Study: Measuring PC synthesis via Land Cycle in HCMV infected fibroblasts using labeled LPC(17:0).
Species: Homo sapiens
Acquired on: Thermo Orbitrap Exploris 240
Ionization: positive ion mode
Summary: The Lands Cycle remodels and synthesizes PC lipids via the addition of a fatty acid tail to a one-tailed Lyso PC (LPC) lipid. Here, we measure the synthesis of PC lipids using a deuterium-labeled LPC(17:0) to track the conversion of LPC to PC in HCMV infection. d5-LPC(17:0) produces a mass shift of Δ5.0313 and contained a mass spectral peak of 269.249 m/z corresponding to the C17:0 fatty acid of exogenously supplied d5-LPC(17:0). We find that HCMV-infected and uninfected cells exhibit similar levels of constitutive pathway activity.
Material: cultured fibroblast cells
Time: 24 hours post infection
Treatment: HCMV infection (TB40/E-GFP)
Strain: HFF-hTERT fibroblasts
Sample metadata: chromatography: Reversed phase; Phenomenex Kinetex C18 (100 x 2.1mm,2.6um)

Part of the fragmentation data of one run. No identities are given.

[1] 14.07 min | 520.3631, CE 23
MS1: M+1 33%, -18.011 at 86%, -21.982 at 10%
116.8962(100); 265.9778(91); 92.1303(90);
106.0909(81)

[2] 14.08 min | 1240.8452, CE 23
355.0695(100); 429.0894(50); 356.0710(41);
239.0953(40); 359.0291(38); 299.0621(32);
221.0849(32); 371.1021(31); 225.0434(29);
281.0516(27); 415.0374(26); 202.0888(25);
503.1067(19); 223.0635(19)

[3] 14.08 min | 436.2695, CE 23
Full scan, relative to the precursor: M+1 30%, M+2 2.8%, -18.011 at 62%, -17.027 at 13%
241.2575(100); 191.1483(92); 93.0173(92);
317.9780(80)

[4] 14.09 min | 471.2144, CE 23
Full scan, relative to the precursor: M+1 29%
471.2139(100); 237.1330(5); 405.3219(5);
219.1231(4); 442.9847(3); 81.0734(3);
157.2017(3)

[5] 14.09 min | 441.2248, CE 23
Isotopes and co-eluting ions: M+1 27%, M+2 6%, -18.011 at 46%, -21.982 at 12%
441.2246(100); 402.4193(1)

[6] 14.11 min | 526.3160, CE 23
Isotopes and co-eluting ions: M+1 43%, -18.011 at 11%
441.2239(100); 327.2005(52); 89.0597(28);
452.9012(20); 106.0297(20); 189.9583(19)

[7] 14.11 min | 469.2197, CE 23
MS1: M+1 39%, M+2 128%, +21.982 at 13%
469.2189(100); 410.0144(4); 69.0330(3);
92.9152(3)

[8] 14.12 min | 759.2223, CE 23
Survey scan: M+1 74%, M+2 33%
299.0616(100); 504.1072(68); 430.0894(65);
300.0620(64); 429.0898(58); 416.0376(44);
355.0695(43); 391.3557(39); 359.0288(38);
281.0515(37); 503.1076(34); 356.0705(33);
239.0957(30); 415.0378(28)

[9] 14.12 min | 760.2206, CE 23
391.3550(100); 184.0734(94); 299.0620(81);
505.1065(64); 431.0866(48); 301.0592(40);
300.0628(38); 415.0368(33); 429.0889(32);
281.0515(31); 359.0287(28); 357.0698(27);
430.0898(27); 504.1090(26)

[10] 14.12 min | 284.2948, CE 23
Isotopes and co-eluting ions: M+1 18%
284.2945(100)

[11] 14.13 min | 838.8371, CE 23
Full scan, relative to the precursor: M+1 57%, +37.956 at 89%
102.1278(100); 565.5208(74); 202.0887(71);
92.4695(43); 237.5465(37)

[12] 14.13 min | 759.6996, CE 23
759.7013(100); 299.0617(51); 300.0612(24);
391.3537(22); 429.0884(21); 281.0510(21);
430.0891(20); 504.1069(19); 415.0375(15);
359.0293(14); 355.0699(14); 505.1063(12);
416.0365(11); 282.0521(11)
